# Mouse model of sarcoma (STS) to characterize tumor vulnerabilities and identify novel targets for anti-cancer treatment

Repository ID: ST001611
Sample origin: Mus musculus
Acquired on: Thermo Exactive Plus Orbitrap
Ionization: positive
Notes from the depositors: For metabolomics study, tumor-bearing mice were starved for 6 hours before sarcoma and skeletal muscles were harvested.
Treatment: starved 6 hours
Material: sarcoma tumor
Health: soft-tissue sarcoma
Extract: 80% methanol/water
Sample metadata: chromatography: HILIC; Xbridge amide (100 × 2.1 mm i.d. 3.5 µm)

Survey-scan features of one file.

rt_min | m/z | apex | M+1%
7.66 | 110.027 | 6.4e6 | 2
7.66 | 102.055 | 5.1e6 | 4
7.66 | 179.049 | 1.6e6 | 7
7.66 | 194.118 | 1.1e6 | 8
7.66 | 330.073 | 8.4e5 | -
7.66 | 472.096 | 8.3e5 | -
7.66 | 615.175 | 7.5e5 | -
7.66 | 85.048 | 7.0e5 | -
7.66 | 233.059 | 7.0e5 | -
7.67 | 496.108 | 8.2e6 | 17
7.67 | 656.138 | 6.8e6 | 25
7.67 | 325.043 | 4.9e6 | 10
7.67 | 696.117 | 2.3e6 | -
7.67 | 97.028 | 1.7e6 | 6
7.67 | 160.097 | 1.3e6 | -
7.67 | 146.081 | 1.2e6 | -
7.67 | 673.091 | 1.1e6 | -
7.67 | 245.107 | 7.8e5 | -
7.67 | 458.074 | 7.0e5 | -
7.67 | 521.069 | 6.1e5 | -
7.69 | 349.054 | 6.9e7 | 10
7.69 | 137.046 | 5.2e7 | 5
7.69 | 697.101 | 9.1e6 | 23
7.69 | 132.066 | 4.1e6 | 8
7.69 | 371.036 | 1.1e6 | -
7.69 | 233.067 | 1.1e6 | -
7.69 | 138.043 | 6.5e5 | -
7.69 | 176.128 | 5.4e5 | -
7.71 | 134.045 | 2.9e6 | -
7.71 | 262.129 | 2.6e6 | -
7.71 | 828.171 | 2.2e6 | -
7.71 | 356.076 | 1.0e6 | -
7.71 | 249.156 | 8.3e5 | -
7.71 | 88.039 | 6.2e5 | -
7.73 | 132.077 | 1.4e9 | 1
7.73 | 480.124 | 2.3e7 | 14
7.73 | 611.193 | 8.8e6 | 21
7.73 | 742.263 | 2.1e6 | 22
7.75 | 87.079 | 7.9e5 | -
7.75 | 873.331 | 5.5e5 | -
